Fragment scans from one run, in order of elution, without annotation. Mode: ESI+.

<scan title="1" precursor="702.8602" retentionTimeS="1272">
<mz>59.0467 90.9770 128.9573 142.9377 156.9545 158.9632 224.9413 226.9519 230.0948 292.9302 294.9360 348.9900 360.9131 700.6639</mz>
<abundance>62 823 68 126 150 166 71 999 70 260 146 71 68 77</abundance>
</scan>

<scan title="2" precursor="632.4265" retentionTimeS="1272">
<mz>62.9813 90.9767 96.0864 101.0703 142.9375 156.9547 226.9505 292.9319 294.9404 360.9162 362.9279 430.9146 630.6084 632.4265</mz>
<abundance>96 490 60 65 82 397 416 221 82 76 92 90 74 999</abundance>
</scan>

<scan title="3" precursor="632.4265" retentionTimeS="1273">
<mz>81.0344 90.9769 151.0743 156.9538 158.9614 179.0081 184.1118 203.1048 221.9718 224.9409 226.9529 362.9299 630.6010 632.4265</mz>
<abundance>53 290 57 178 86 41 59 64 42 125 507 72 55 999</abundance>
</scan>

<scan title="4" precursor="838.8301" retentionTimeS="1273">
<mz>60.0793 90.9769 124.0745 141.0204 156.9550 158.9632 191.0818 195.1218 226.9511 312.0097 329.2408 362.9257 637.8627 804.0757</mz>
<abundance>197 931 144 132 435 220 125 129 999 132 216 465 125 136</abundance>
</scan>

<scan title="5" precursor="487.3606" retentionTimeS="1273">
<mz>80.9474 80.9562 81.0176 82.9433 90.9768 101.0745 120.0829 156.9535 173.1053 194.1165 195.1257 216.9243 226.9506 487.3605</mz>
<abundance>155 111 127 107 141 97 101 157 107 109 103 153 111 999</abundance>
</scan>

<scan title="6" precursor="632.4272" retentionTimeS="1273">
<mz>90.9768 115.0769 139.0715 153.0820 156.9533 158.9649 224.9439 226.9518 290.9239 292.9285 360.9161 362.9277 630.6020 632.4259</mz>
<abundance>46 25 25 24 110 47 38 287 32 120 42 57 57 999</abundance>
</scan>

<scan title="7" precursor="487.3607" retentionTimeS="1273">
<mz>80.9463 90.9777 94.0633 106.0648 156.9550 158.9648 165.1127 175.0345 194.1147 216.9251 224.9418 226.9526 353.1685 487.3611</mz>
<abundance>160 378 97 92 315 241 186 81 102 220 241 383 87 999</abundance>
</scan>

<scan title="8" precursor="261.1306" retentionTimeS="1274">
<mz>64.9772 77.0366 93.0568 104.0513 110.0496 118.0671 130.0667 131.0694 146.0595 147.0670 149.0796 176.0750 189.0697 261.1306</mz>
<abundance>127 118 121 111 127 105 241 133 999 288 124 108 102 746</abundance>
</scan>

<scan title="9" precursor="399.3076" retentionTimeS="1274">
<mz>73.0756 81.0184 91.0523 107.0872 128.9515 149.1308 156.9570 170.9711 180.1022 181.0837 200.1537 263.1042 269.1584 399.3089</mz>
<abundance>102 87 104 72 102 99 87 84 79 84 79 102 64 999</abundance>
</scan>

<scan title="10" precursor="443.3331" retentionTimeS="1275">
<mz>59.0599 117.0695 156.9576 172.9136 232.0964 238.9561 308.9027 319.1899 344.2465 441.3624 443.3344</mz>
<abundance>99 104 82 63 58 63 58 39 68 65 999</abundance>
</scan>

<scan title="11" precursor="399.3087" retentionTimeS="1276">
<mz>69.0435 81.0191 87.0432 94.0294 96.9227 96.9889 142.9399 164.1116 174.1293 194.1139 204.1371 223.1480 236.1258 399.3068</mz>
<abundance>109 328 106 93 112 132 109 103 90 116 87 100 87 999</abundance>
</scan>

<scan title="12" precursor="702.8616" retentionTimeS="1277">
<mz>64.9779 90.9762 134.0932 148.1133 156.9546 158.9680 226.9517 227.9543 292.9301 312.0427 360.9162 362.9274 366.0185 371.0252</mz>
<abundance>70 802 60 46 156 60 999 67 140 51 59 76 70 51</abundance>
</scan>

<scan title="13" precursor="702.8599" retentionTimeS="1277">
<mz>89.0606 90.9772 93.0689 156.9534 158.9515 158.9634 224.9412 226.9513 292.9295 294.9388 362.9246 394.3433 430.9165 633.9071</mz>
<abundance>42 322 57 87 53 113 73 999 140 94 51 39 55 41</abundance>
</scan>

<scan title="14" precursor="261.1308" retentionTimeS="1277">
<mz>83.0840 93.0567 104.0539 115.0534 119.0495 128.0509 129.0582 130.0660 132.0799 146.0605 147.0676 175.0642 177.0935 261.1310</mz>
<abundance>182 242 174 186 131 202 131 178 139 595 999 396 139 464</abundance>
</scan>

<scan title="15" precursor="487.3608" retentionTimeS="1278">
<mz>80.9486 81.0154 85.1022 119.0889 148.1113 150.0879 156.9529 158.9646 184.9860 194.1135 214.9086 216.9224 226.9507 487.3613</mz>
<abundance>189 168 107 115 120 107 176 168 160 224 144 384 290 999</abundance>
</scan>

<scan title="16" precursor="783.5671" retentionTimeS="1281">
<mz>90.9763 156.9524 165.1632 170.9673 226.9355 226.9533 242.9253 301.1410 393.2978 394.3036 395.3012 413.2653 414.2675 781.5276</mz>
<abundance>195 98 59 74 62 95 81 74 999 225 83 793 231 60</abundance>
</scan>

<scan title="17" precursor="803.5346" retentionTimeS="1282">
<mz>59.0611 90.9775 158.9628 164.9186 168.0086 214.1609 226.9520 242.9190 300.8196 301.1382 362.9307 413.2660 414.2720 450.9036</mz>
<abundance>47 182 53 62 41 57 86 44 43 112 53 999 204 43</abundance>
</scan>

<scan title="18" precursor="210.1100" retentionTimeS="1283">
<mz>50.0133 77.0369 87.0240 89.0397 92.0496 93.0581 98.0118 115.0558 128.0509 142.0667 167.0594 169.0776 170.0840 198.0803</mz>
<abundance>149 284 92 100 83 98 118 123 149 98 83 178 999 525</abundance>
</scan>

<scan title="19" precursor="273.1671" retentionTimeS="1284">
<mz>129.1152 130.0648 158.0631 159.0731 172.0759 175.0617 176.0729 186.0530 188.0654 189.1179 273.1666</mz>
<abundance>98 93 67 93 171 72 55 49 52 93 999</abundance>
</scan>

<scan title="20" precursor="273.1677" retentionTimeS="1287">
<mz>62.0585 90.9762 128.0613 146.0619 157.9973 159.0704 160.0693 171.1006 172.0760 186.0522 188.0742 206.0884 216.1289 273.1674</mz>
<abundance>155 133 110 152 100 45 87 78 84 68 65 58 123 999</abundance>
</scan>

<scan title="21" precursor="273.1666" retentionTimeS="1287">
<mz>57.0689 80.9475 92.0616 132.0471 133.1011 144.0443 146.0608 147.0671 158.0584 159.0693 172.0783 175.0629 217.1690 273.1664</mz>
<abundance>117 170 133 47 93 77 206 123 77 107 130 103 83 999</abundance>
</scan>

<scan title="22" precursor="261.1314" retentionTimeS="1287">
<mz>105.0521 117.0592 118.0622 130.0645 146.0612 147.0661 160.0712 164.0431 174.0544 175.0614 188.0679 189.0674 194.1151 261.1334</mz>
<abundance>183 158 188 475 801 416 148 218 148 509 410 114 104 999</abundance>
</scan>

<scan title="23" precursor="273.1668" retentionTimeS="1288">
<mz>59.0491 79.0519 104.0500 120.0107 133.0755 144.0795 159.0667 169.0815 171.0656 179.1087 241.0923 273.1665</mz>
<abundance>129 50 86 68 76 61 98 63 55 106 78 999</abundance>
</scan>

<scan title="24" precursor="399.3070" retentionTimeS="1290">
<mz>62.9808 81.0176 81.0692 94.0272 95.0336 136.0749 156.9518 165.1129 194.1179 209.0776 252.1224 271.0877 370.0925 399.3083</mz>
<abundance>76 140 53 56 76 53 60 60 85 76 78 69 53 999</abundance>
</scan>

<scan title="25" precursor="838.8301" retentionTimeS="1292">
<mz>82.9441 90.9765 156.9543 158.9618 224.9423 226.9516 245.1102 292.9274 294.9392 360.9142 362.9266 430.9195 496.8863 814.5559</mz>
<abundance>88 999 396 106 77 818 67 80 192 95 141 151 72 69</abundance>
</scan>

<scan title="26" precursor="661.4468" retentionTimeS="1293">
<mz>90.9750 101.0742 107.9665 142.9415 173.1054 184.8911 226.9538 262.0454 284.9911 304.2625 331.2054 333.1618 388.9482 661.4460</mz>
<abundance>68 65 59 67 51 56 92 61 68 73 65 56 53 999</abundance>
</scan>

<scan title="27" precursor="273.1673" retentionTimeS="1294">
<mz>80.9456 104.0460 113.0656 138.9051 147.0675 158.0608 168.0785 172.0780 180.0809 188.0699 271.1438 273.1669</mz>
<abundance>74 37 69 62 76 55 90 88 86 65 76 999</abundance>
</scan>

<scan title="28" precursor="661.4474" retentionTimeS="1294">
<mz>81.0690 90.9751 118.0634 120.9644 142.9395 156.9539 177.1117 184.8855 184.9860 226.9504 226.9663 241.0121 659.5251 661.4468</mz>
<abundance>48 82 57 51 115 38 46 49 64 184 62 41 49 999</abundance>
</scan>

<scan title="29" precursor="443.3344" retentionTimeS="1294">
<mz>60.0636 90.9782 116.0829 148.1071 157.1419 158.9648 164.9173 172.9309 209.8146 238.9579 250.0389 312.1659 328.2060 443.3338</mz>
<abundance>179 149 89 98 98 66 81 197 75 69 78 128 140 999</abundance>
</scan>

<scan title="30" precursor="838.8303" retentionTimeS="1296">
<mz>90.9773 106.9498 120.9866 156.9530 158.9676 162.0490 226.9513 279.1919 292.9326 294.9396 299.1207 362.9264 430.9152 836.5833</mz>
<abundance>816 61 49 217 117 96 999 48 79 223 49 86 188 69</abundance>
</scan>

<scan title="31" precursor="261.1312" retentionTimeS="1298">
<mz>91.0523 118.0652 131.0759 134.0555 146.0614 147.0669 151.1478 175.0659 189.0760 242.7669 261.1317</mz>
<abundance>137 165 113 203 330 254 165 104 118 94 999</abundance>
</scan>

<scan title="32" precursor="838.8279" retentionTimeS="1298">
<mz>64.9788 90.9767 135.0004 156.9538 158.9646 176.0662 226.9510 227.9592 240.9144 292.9283 294.9407 362.9251 430.9104 826.9974</mz>
<abundance>55 954 67 132 458 110 999 61 57 66 74 340 338 56</abundance>
</scan>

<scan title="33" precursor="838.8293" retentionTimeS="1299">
<mz>80.9482 90.9774 107.0843 142.9364 156.9539 158.9642 174.1273 224.9415 226.9516 238.9606 292.9271 362.9266 428.9082 430.9149</mz>
<abundance>76 999 79 81 104 279 99 96 705 81 165 291 84 198</abundance>
</scan>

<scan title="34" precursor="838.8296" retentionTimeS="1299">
<mz>87.9769 90.9771 156.9538 158.9635 193.0996 226.9522 258.0725 292.9272 294.9390 306.9443 362.9255 430.9145 498.9056 637.9680</mz>
<abundance>108 866 328 310 128 999 103 228 260 123 293 523 130 98</abundance>
</scan>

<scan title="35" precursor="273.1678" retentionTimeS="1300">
<mz>65.0359 80.9468 92.0613 130.0627 146.0616 147.0691 159.0677 160.0766 273.1673</mz>
<abundance>84 87 138 147 291 63 81 81 999</abundance>
</scan>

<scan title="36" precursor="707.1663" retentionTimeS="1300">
<mz>55.0532 73.0463 90.9772 134.0988 158.9645 226.9522 228.9588 232.8946 313.0256 324.9377 356.0783 374.0984 435.2569 707.1653</mz>
<abundance>33 34 57 26 27 61 30 23 28 25 26 25 25 999</abundance>
</scan>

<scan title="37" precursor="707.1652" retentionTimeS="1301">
<mz>75.0426 90.9765 135.0058 158.9641 172.9320 174.9364 214.1618 224.9413 226.9514 227.9540 242.9208 298.0236 356.0715 707.1650</mz>
<abundance>19 44 22 44 15 22 13 18 63 19 16 14 24 999</abundance>
</scan>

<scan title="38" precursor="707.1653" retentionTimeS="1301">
<mz>73.0448 90.9759 101.0707 104.9924 158.9638 163.0529 224.8793 225.0650 226.9550 227.1613 232.0851 241.9773 352.2386 707.1654</mz>
<abundance>12 19 21 17 31 13 11 20 30 14 12 11 12 999</abundance>
</scan>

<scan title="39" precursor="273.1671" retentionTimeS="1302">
<mz>107.0859 109.0999 121.1016 130.0648 131.0659 141.0694 146.0630 159.0678 172.0964 180.0797 188.0713 201.0742 273.1678</mz>
<abundance>71 98 98 95 83 92 137 277 113 77 71 119 999</abundance>
</scan>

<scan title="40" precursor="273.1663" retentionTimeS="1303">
<mz>123.0814 172.0761 175.0628 186.0910 273.1684</mz>
<abundance>75 112 59 37 999</abundance>
</scan>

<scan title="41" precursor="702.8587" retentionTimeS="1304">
<mz>90.9767 133.0826 156.9551 158.9652 177.1120 207.0304 224.9408 226.9517 265.0193 292.9312 294.9402 355.0703 362.9297 371.1007</mz>
<abundance>521 42 76 185 47 45 135 999 43 68 48 39 57 40</abundance>
</scan>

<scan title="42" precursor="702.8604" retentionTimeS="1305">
<mz>90.9771 156.9528 158.9654 162.9416 174.1266 207.0301 224.9401 226.9517 227.9538 266.9958 292.9312 294.9375 355.0709 362.9305</mz>
<abundance>506 73 232 56 40 67 64 999 143 51 46 41 49 67</abundance>
</scan>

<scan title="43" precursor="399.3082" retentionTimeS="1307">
<mz>69.0712 81.0184 84.9080 94.0281 135.0008 136.0748 189.1086 194.1178 203.0658 208.1155 209.0734 299.2637 318.0927 399.3077</mz>
<abundance>65 57 48 70 54 72 76 52 46 61 78 81 48 999</abundance>
</scan>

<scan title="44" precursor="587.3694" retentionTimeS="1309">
<mz>57.0339 80.9466 90.9761 142.9369 158.9664 166.0843 189.1051 223.1377 265.1869 295.0871 318.1552 585.4332 585.7252 587.3698</mz>
<abundance>28 25 68 25 27 33 27 25 23 31 26 24 33 999</abundance>
</scan>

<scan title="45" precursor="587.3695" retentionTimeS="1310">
<mz>90.9767 95.0860 191.0767 214.1592 240.1733 260.1615 327.9194 360.2640 364.3026 390.2250 516.4619 585.4420 585.5220 587.3690</mz>
<abundance>74 38 30 58 33 43 32 42 67 35 32 31 70 999</abundance>
</scan>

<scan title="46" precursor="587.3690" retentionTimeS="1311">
<mz>59.0491 71.0850 142.9381 174.1256 198.1297 208.1223 226.9498 245.2105 266.1909 306.2227 392.3289 519.3122 547.4147 587.3701</mz>
<abundance>63 51 47 55 46 48 50 51 48 51 47 47 59 999</abundance>
</scan>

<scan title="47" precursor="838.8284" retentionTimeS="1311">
<mz>90.9768 106.9492 156.9540 158.9640 176.0636 216.9242 226.9516 292.9278 294.9406 360.9187 362.9268 363.9328 430.9163 454.9656</mz>
<abundance>999 90 250 255 47 89 547 97 49 93 362 52 142 58</abundance>
</scan>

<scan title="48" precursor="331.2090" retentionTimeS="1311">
<mz>72.0436 115.0555 118.9991 157.0965 158.0997 174.1311 184.1144 227.1407 256.1102 272.1256 299.1499 301.1690 316.1924 331.2095</mz>
<abundance>96 71 63 58 68 94 81 61 68 86 51 210 61 999</abundance>
</scan>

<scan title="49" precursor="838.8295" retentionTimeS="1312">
<mz>90.9774 156.9544 158.9650 162.0496 226.9513 227.9574 234.0781 292.9306 294.9394 362.9274 430.9144 496.8888 575.3047 837.0443</mz>
<abundance>485 258 170 53 999 66 68 77 86 295 269 87 54 58</abundance>
</scan>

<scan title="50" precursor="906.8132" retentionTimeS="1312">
<mz>90.9772 156.9544 158.9636 162.0489 170.9673 194.1219 226.9510 292.9285 362.9276 428.9046 428.9374 430.9149 496.8936 498.8968</mz>
<abundance>999 295 438 107 64 91 770 79 179 74 114 316 99 135</abundance>
</scan>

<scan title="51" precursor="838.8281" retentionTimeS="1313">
<mz>90.9770 158.9632 184.9223 195.1152 224.9424 226.9520 292.9315 294.9417 360.9197 362.9254 428.9095 430.9170 498.9066 553.4886</mz>
<abundance>999 586 91 69 88 938 126 213 88 438 104 213 95 99</abundance>
</scan>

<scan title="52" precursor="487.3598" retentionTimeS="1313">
<mz>80.9481 90.9772 150.0891 156.9561 158.9664 165.1107 174.1295 194.1130 195.1167 211.0810 216.9224 224.9395 226.9526 487.3592</mz>
<abundance>215 155 44 101 43 120 48 64 64 71 131 65 278 999</abundance>
</scan>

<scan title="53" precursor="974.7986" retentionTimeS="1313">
<mz>90.9766 156.9545 158.9640 162.9397 184.1100 200.9506 214.9101 226.9504 348.9471 362.9269 428.9061 430.9180 434.8959 498.9006</mz>
<abundance>999 327 760 77 71 75 90 547 83 162 73 449 85 98</abundance>
</scan>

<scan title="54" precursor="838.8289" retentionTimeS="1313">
<mz>90.9767 91.9805 101.0698 156.9543 158.9650 175.0340 198.1321 226.9504 292.9322 294.9421 360.9224 362.9278 430.9132 496.8953</mz>
<abundance>999 38 58 137 217 60 54 568 118 76 40 343 168 60</abundance>
</scan>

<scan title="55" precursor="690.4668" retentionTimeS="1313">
<mz>57.0706 80.9480 90.9767 144.9296 156.9534 158.9633 208.9887 216.9207 224.9381 226.9506 352.9023 362.9237 688.6718 690.4655</mz>
<abundance>76 70 213 55 145 77 53 102 108 202 70 101 88 999</abundance>
</scan>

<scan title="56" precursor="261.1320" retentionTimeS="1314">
<mz>89.0441 133.0504 136.0827 146.0567 147.0691 160.0726 175.0623 188.0719 259.2986 261.1295</mz>
<abundance>221 287 162 166 254 71 71 112 62 999</abundance>
</scan>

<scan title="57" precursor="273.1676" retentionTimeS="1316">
<mz>90.9762 118.9727 170.0626 172.0775 176.0846 182.0888 183.0966 188.0740 227.1802 273.1679</mz>
<abundance>167 44 52 93 39 69 66 66 76 999</abundance>
</scan>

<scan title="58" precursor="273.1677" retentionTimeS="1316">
<mz>64.9268 80.9479 127.0545 140.0529 145.0877 146.0596 159.0675 160.0389 202.0868 213.0110 214.9120 258.1349 265.1316 273.1668</mz>
<abundance>83 128 71 131 62 170 110 122 110 83 101 54 92 999</abundance>
</scan>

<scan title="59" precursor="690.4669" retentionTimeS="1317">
<mz>90.9762 156.9553 158.9634 200.9548 216.9232 224.9409 226.9516 226.9940 284.9053 292.9299 352.8969 420.8846 688.6769 690.4669</mz>
<abundance>351 244 100 62 103 122 349 66 82 109 219 107 130 999</abundance>
</scan>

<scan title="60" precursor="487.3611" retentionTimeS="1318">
<mz>80.9473 81.0178 90.9772 133.1008 134.0703 134.0950 156.9541 158.9640 216.9216 226.9525 292.9326 334.2531 420.1792 487.3603</mz>
<abundance>140 91 256 49 51 43 194 219 135 144 62 70 48 999</abundance>
</scan>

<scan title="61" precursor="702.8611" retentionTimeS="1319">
<mz>90.9769 101.0701 156.9564 158.9647 162.9386 174.9696 224.9414 226.9515 227.9571 232.8921 292.9293 362.9258 576.4852 700.6753</mz>
<abundance>584 37 78 193 38 39 141 999 67 39 108 88 38 52</abundance>
</scan>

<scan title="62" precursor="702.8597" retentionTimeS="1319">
<mz>45.0335 90.9768 91.9802 92.9840 146.1038 156.9541 157.9565 158.9652 162.0509 226.9510 227.9547 292.9273 294.9363 362.9271</mz>
<abundance>43 912 44 41 37 156 37 148 38 999 52 78 124 75</abundance>
</scan>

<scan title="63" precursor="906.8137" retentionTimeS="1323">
<mz>90.9764 156.9539 158.9635 159.9699 162.9403 226.9511 268.9656 292.9284 294.9410 362.9281 430.9120 490.4541 496.8940 566.8917</mz>
<abundance>999 421 280 66 50 718 51 175 80 282 209 55 107 89</abundance>
</scan>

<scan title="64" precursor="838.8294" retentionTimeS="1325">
<mz>87.0449 90.9768 91.9820 101.0749 156.9542 158.9639 226.9507 227.9536 294.9359 362.9271 428.9034 430.9117 498.9020 836.7858</mz>
<abundance>59 720 62 57 256 206 999 63 79 311 76 220 100 47</abundance>
</scan>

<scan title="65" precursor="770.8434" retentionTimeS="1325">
<mz>81.0164 90.9765 156.9538 158.9642 164.1051 165.1125 194.1158 195.0038 226.9516 362.9286 363.9288 430.9128 498.9033 566.8795</mz>
<abundance>129 999 234 969 86 320 285 126 835 277 113 752 285 87</abundance>
</scan>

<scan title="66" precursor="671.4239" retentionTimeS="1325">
<mz>90.9766 142.9365 156.9542 158.9668 176.0645 201.1677 226.9510 253.1399 259.1230 356.3339 508.8130 669.4073 669.8025 671.4258</mz>
<abundance>131 48 124 45 63 59 231 56 56 44 55 53 52 999</abundance>
</scan>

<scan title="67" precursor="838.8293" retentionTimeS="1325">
<mz>81.0177 90.9769 156.9548 158.9640 162.0510 184.9899 224.9404 226.9514 271.1593 287.1750 294.9375 362.9271 430.9151 566.8799</mz>
<abundance>80 999 203 520 58 87 66 831 54 54 59 291 277 67</abundance>
</scan>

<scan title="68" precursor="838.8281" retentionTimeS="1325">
<mz>90.9765 156.9556 158.9643 164.9269 198.9752 224.9420 226.9519 292.9312 294.9376 295.9384 362.9247 428.9041 430.9135 498.9833</mz>
<abundance>999 103 216 44 39 67 724 105 91 45 324 85 249 45</abundance>
</scan>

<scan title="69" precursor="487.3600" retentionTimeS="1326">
<mz>80.9473 85.0992 89.0591 90.9770 101.0728 156.9554 158.9640 165.1164 171.1092 194.1156 216.9219 226.9561 389.2966 487.3599</mz>
<abundance>340 70 59 180 55 145 220 78 59 57 426 87 69 999</abundance>
</scan>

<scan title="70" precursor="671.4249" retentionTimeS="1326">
<mz>90.9755 91.9790 156.9864 172.1125 173.1091 175.0326 226.9527 265.9543 292.9271 486.4160 669.4479 669.4680 669.6115 671.4252</mz>
<abundance>138 51 51 91 59 54 159 51 74 53 54 77 74 999</abundance>
</scan>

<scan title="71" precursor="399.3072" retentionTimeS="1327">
<mz>81.0183 96.9441 101.0607 143.0885 145.0817 158.9661 164.0996 165.1111 189.0529 312.2948 331.0837 332.2218 355.2159 399.3081</mz>
<abundance>161 81 76 63 126 54 52 87 57 67 72 44 52 999</abundance>
</scan>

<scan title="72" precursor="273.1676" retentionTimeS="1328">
<mz>80.9497 106.0741 115.0522 130.0650 148.0729 167.1083 204.0626 215.0885 237.1853 240.1271 273.1673</mz>
<abundance>106 52 50 48 70 54 30 59 59 65 999</abundance>
</scan>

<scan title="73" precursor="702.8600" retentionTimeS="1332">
<mz>90.9766 106.9492 156.9529 158.9647 162.9410 224.9446 226.9519 227.9538 269.2095 292.9279 355.0697 362.9250 428.9046 430.9125</mz>
<abundance>773 34 108 151 55 71 999 72 33 118 40 133 49 40</abundance>
</scan>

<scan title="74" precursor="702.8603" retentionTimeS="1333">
<mz>80.9465 90.9768 156.9545 158.0999 158.9498 158.9637 226.9515 227.9564 292.9278 294.9400 362.9283 430.9118 672.4772 700.6730</mz>
<abundance>36 603 104 28 48 143 999 50 74 44 83 40 30 56</abundance>
</scan>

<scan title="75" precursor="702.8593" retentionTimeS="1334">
<mz>90.9770 156.9542 158.9641 159.9683 189.1062 224.9422 226.9515 227.9548 292.9312 294.9398 350.2845 362.9273 671.4566 700.6625</mz>
<abundance>440 95 172 37 26 29 999 47 70 73 26 39 26 26</abundance>
</scan>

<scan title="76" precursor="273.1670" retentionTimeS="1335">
<mz>80.9482 87.0475 120.0457 172.0755 175.0648 186.0571 186.0951 205.0674 215.0952 232.1680 273.1664</mz>
<abundance>69 112 106 101 61 69 88 72 85 69 999</abundance>
</scan>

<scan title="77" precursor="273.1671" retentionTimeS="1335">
<mz>68.0134 85.0378 93.0596 130.0657 140.1456 146.0600 148.1132 160.0758 258.1875 273.1658</mz>
<abundance>77 48 70 120 93 93 50 32 59 999</abundance>
</scan>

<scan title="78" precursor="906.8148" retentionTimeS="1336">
<mz>90.9769 101.0719 156.9540 158.9646 212.1435 224.9415 226.9522 294.9405 360.9146 362.9254 428.8993 430.9163 498.9043 669.1520</mz>
<abundance>999 79 491 398 87 94 865 128 110 498 91 314 100 73</abundance>
</scan>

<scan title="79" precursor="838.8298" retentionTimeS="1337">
<mz>90.9764 101.0702 156.9534 158.9652 162.0509 176.0674 226.9516 227.9536 294.9363 360.9260 362.9257 428.9068 430.9152 634.8744</mz>
<abundance>999 71 177 243 87 51 772 55 76 54 274 81 177 51</abundance>
</scan>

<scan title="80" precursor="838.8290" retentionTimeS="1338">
<mz>90.9767 90.9968 91.9802 137.1342 142.9390 156.9541 158.9642 162.0502 224.9426 226.9519 292.9296 362.9305 430.9137 496.8943</mz>
<abundance>999 49 48 63 68 190 378 56 67 829 149 368 340 69</abundance>
</scan>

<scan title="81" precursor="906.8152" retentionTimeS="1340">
<mz>58.0658 90.9764 91.9795 156.9533 158.9643 226.9516 294.9389 298.0225 355.1538 360.9206 362.9255 430.9119 496.8974 498.9010</mz>
<abundance>36 999 33 135 217 293 32 32 34 34 190 85 38 45</abundance>
</scan>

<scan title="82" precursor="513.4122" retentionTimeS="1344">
<mz>101.0700 106.9509 171.1373 174.9374 175.0352 176.0617 184.1124 184.9831 203.0423 226.9577 242.9246 246.1439 302.2816 513.4116</mz>
<abundance>25 56 20 30 36 26 29 25 21 28 42 21 23 999</abundance>
</scan>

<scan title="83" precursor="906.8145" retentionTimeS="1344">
<mz>90.9766 156.9538 158.9657 161.0172 174.1284 184.9236 224.9448 226.9526 294.9382 362.9263 363.9291 430.9159 496.8907 566.8910</mz>
<abundance>999 199 264 66 130 78 65 556 88 171 59 221 97 76</abundance>
</scan>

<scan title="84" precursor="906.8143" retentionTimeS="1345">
<mz>90.9766 101.0706 135.0021 140.0432 156.9539 158.9651 184.9835 226.9534 292.9308 362.9249 430.9161 431.9175 496.8963 566.8889</mz>
<abundance>999 82 64 46 223 240 56 371 101 122 315 57 67 53</abundance>
</scan>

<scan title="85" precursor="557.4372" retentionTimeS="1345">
<mz>59.0480 69.0684 80.9473 90.9770 158.9675 159.9713 174.1269 199.0795 216.9219 218.9202 226.9511 250.1525 555.4708 557.4376</mz>
<abundance>36 29 55 267 57 42 44 34 140 39 95 30 35 999</abundance>
</scan>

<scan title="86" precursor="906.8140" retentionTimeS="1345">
<mz>90.9766 135.0044 142.9363 156.9556 158.9643 176.0660 226.9515 292.9286 294.9439 362.9263 428.9019 430.9126 433.9993 498.9017</mz>
<abundance>999 44 44 227 273 47 490 188 96 349 107 154 48 78</abundance>
</scan>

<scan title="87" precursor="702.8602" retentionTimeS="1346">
<mz>90.9765 156.9543 158.9648 216.9287 224.9389 226.9517 227.9548 228.9556 292.9283 294.9378 362.9242 363.9983 700.6721 700.8146</mz>
<abundance>552 57 257 24 48 999 97 39 34 45 104 25 47 39</abundance>
</scan>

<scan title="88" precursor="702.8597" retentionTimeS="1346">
<mz>90.9767 156.9548 158.9633 226.9509 292.9298 294.9381 362.9259 498.9006</mz>
<abundance>519 36 161 999 68 20 133 26</abundance>
</scan>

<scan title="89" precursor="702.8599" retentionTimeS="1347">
<mz>59.0588 90.9772 101.0710 156.9548 158.9644 224.9421 226.9514 228.9549 292.9311 294.9351 362.9283 430.9144 700.6670 701.1464</mz>
<abundance>25 492 28 63 198 34 999 42 64 61 128 29 44 27</abundance>
</scan>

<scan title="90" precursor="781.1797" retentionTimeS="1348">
<mz>90.9759 150.0894 158.9632 162.9388 171.1008 189.0534 207.0274 213.0209 216.9225 226.9533 442.9225 643.3510 779.5018 781.1810</mz>
<abundance>126 57 45 33 33 40 40 35 75 79 45 35 50 999</abundance>
</scan>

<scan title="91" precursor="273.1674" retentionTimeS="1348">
<mz>66.0344 69.0671 90.9762 117.0554 131.9645 132.9853 158.0631 159.0680 172.0771 175.0608 209.1528 254.1917 273.1672</mz>
<abundance>68 66 58 66 77 77 38 103 52 58 60 60 999</abundance>
</scan>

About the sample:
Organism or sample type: Pseudomonas aeruginosa
Instrument: timsTOF Pro
Sample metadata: extract: methanol; strain: isolate ZG8510487; medium: LB medium; method: reversed-phase C18 LC-MS, ESI positive, timsTOF Pro; time: grown to OD600 about 2; material: bacterial cell pellet
Title: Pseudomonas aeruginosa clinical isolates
